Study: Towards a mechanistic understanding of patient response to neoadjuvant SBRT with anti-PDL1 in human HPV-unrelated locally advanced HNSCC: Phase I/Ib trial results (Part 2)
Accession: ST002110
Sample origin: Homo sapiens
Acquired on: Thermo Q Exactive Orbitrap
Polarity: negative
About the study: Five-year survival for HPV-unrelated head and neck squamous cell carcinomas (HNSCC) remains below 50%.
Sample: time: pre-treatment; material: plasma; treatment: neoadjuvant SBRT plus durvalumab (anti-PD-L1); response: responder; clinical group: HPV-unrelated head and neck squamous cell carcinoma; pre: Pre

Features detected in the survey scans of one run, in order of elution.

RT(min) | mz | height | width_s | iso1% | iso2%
0.75 | 308.916 | 9.6e4 | 4 | - | -
0.75 | 524.897 | 9.0e4 | 3 | - | -
0.75 | 618.887 | 8.5e4 | 2 | - | -
0.75 | 632.903 | 8.0e4 | 2 | - | -
0.75 | 592.885 | 7.9e4 | 2 | - | -
0.75 | 820.892 | 7.7e4 | 3 | - | -
0.75 | 278.950 | 7.3e4 | 5 | - | -
0.75 | 806.878 | 6.8e4 | 2 | - | -
0.75 | 686.875 | 6.8e4 | 2 | - | -
0.75 | 578.869 | 6.2e4 | 3 | - | -
0.75 | 874.863 | 5.8e4 | 1 | - | -
0.75 | 888.880 | 5.4e4 | 2 | - | -
0.75 | 660.872 | 5.3e4 | 3 | - | -
0.75 | 646.857 | 5.3e4 | 2 | - | -
0.75 | 470.024 | 5.1e4 | 2 | - | -
0.75 | 496.949 | 5.0e4 | 4 | - | -
0.75 | 406.950 | 4.8e4 | 2 | - | -
0.75 | 390.919 | 4.7e4 | 3 | - | -
0.75 | 574.921 | 4.6e4 | 3 | - | -
0.75 | 700.890 | 4.3e4 | 2 | - | -
0.75 | 792.860 | 4.3e4 | 2 | - | -
0.75 | 722.893 | 4.1e4 | 2 | - | -
0.75 | 274.972 | 4.0e4 | 5 | - | -
0.75 | 335.045 | 3.9e4 | 3 | - | -
0.75 | 728.860 | 3.8e4 | 2 | - | -
0.75 | 442.977 | 3.8e4 | 3 | - | -
0.75 | 474.937 | 3.8e4 | 2 | - | -
0.75 | 510.964 | 3.7e4 | 4 | - | -
0.75 | 674.888 | 3.6e4 | 3 | - | -
0.75 | 284.990 | 3.6e4 | 4 | - | -
0.75 | 172.940 | 3.5e4 | 5 | - | -
0.75 | 552.928 | 3.2e4 | 4 | - | -
0.75 | 420.965 | 3.1e4 | 3 | - | -
0.75 | 512.878 | 3.0e4 | 2 | - | -
0.75 | 458.906 | 3.0e4 | 4 | - | -
0.75 | 458.888 | 2.4e4 | 4 | - | -
0.75 | 296.890 | 2.3e4 | 3 | - | -
0.76 | 202.987 | 2.1e5 | 4 | - | -
0.76 | 374.906 | 1.7e5 | 3 | - | -
0.76 | 332.922 | 1.3e5 | 3 | - | -
0.76 | 199.069 | 1.2e5 | 7 | - | -
0.76 | 400.909 | 1.2e5 | 3 | - | -
0.76 | 254.926 | 1.2e5 | 7 | - | -
0.76 | 536.884 | 1.0e5 | 2 | - | -
0.76 | 506.933 | 9.5e4 | 3 | - | -
0.76 | 128.958 | 9.4e4 | 7 | - | -
0.76 | 240.928 | 8.9e4 | 4 | - | -
0.76 | 264.934 | 8.7e4 | 4 | - | -
0.76 | 322.914 | 8.2e4 | 6 | - | -
0.76 | 217.002 | 7.8e4 | 4 | - | -
0.76 | 256.959 | 7.1e4 | 4 | - | -
0.76 | 708.877 | 6.9e4 | 2 | - | -
0.76 | 604.872 | 6.5e4 | 2 | - | -
0.76 | 242.943 | 6.4e4 | 5 | - | -
0.76 | 270.975 | 6.3e4 | 3 | - | -
0.76 | 224.999 | 6.0e4 | 5 | - | -
0.76 | 349.060 | 5.9e4 | 3 | - | -
0.76 | 376.903 | 5.9e4 | 3 | - | -
0.76 | 776.867 | 5.7e4 | 2 | - | -
0.76 | 392.934 | 5.7e4 | 2 | - | -
0.76 | 428.962 | 5.4e4 | 4 | - | -
0.76 | 390.901 | 4.6e4 | 4 | - | -
0.76 | 417.048 | 4.3e4 | 4 | - | -
0.76 | 338.962 | 4.3e4 | 3 | - | -
0.76 | 281.073 | 4.1e4 | 4 | - | -
0.76 | 672.859 | 4.0e4 | 2 | - | -
0.76 | 444.891 | 3.9e4 | 3 | - | -
0.76 | 310.931 | 3.8e4 | 3 | - | -
0.76 | 352.978 | 3.7e4 | 2 | - | -
0.76 | 844.852 | 3.4e4 | 1 | - | -
0.76 | 754.863 | 3.4e4 | 1 | - | -
0.76 | 528.910 | 3.3e4 | 2 | - | -
0.76 | 564.936 | 3.0e4 | 3 | - | -
0.76 | 240.981 | 2.6e4 | 2 | - | -
0.76 | 267.058 | 2.4e4 | 4 | - | -
0.76 | 438.945 | 1.6e5 | 4 | - | -
0.76 | 694.862 | 7.2e4 | 3 | - | -
0.76 | 504.915 | 7.1e4 | 4 | - | -
0.76 | 640.890 | 6.8e4 | 3 | - | -
0.76 | 324.947 | 4.8e4 | 4 | - | -
0.76 | 762.850 | 4.8e4 | 2 | - | -
0.76 | 378.918 | 3.3e4 | 3 | - | -
0.76 | 654.906 | 2.6e4 | 2 | - | -
0.76 | 830.836 | 2.6e4 | 2 | - | -
0.76 | 187.009 | 2.2e4 | 4 | - | -
0.77 | 558.887 | 1.1e5 | 3 | - | -
0.77 | 626.875 | 8.3e4 | 3 | - | -
0.77 | 572.903 | 7.4e4 | 3 | - | -
0.77 | 85.039 | 5.4e4 | 8 | - | -
0.77 | 492.916 | 3.9e4 | 3 | - | -
0.77 | 450.943 | 3.4e4 | 3 | - | -
0.77 | 518.931 | 3.2e4 | 2 | - | -
0.77 | 586.919 | 2.7e4 | 2 | - | -
0.77 | 642.849 | 2.3e4 | 2 | - | -
0.77 | 428.916 | 2.0e4 | 2 | - | -
0.77 | 548.858 | 4.0e4 | 3 | - | -
0.77 | 506.873 | 2.8e4 | 3 | - | -
0.77 | 318.944 | 1.5e4 | 4 | - | -
0.78 | 490.900 | 1.4e5 | 3 | - | -
0.78 | 424.928 | 1.2e5 | 3 | - | -
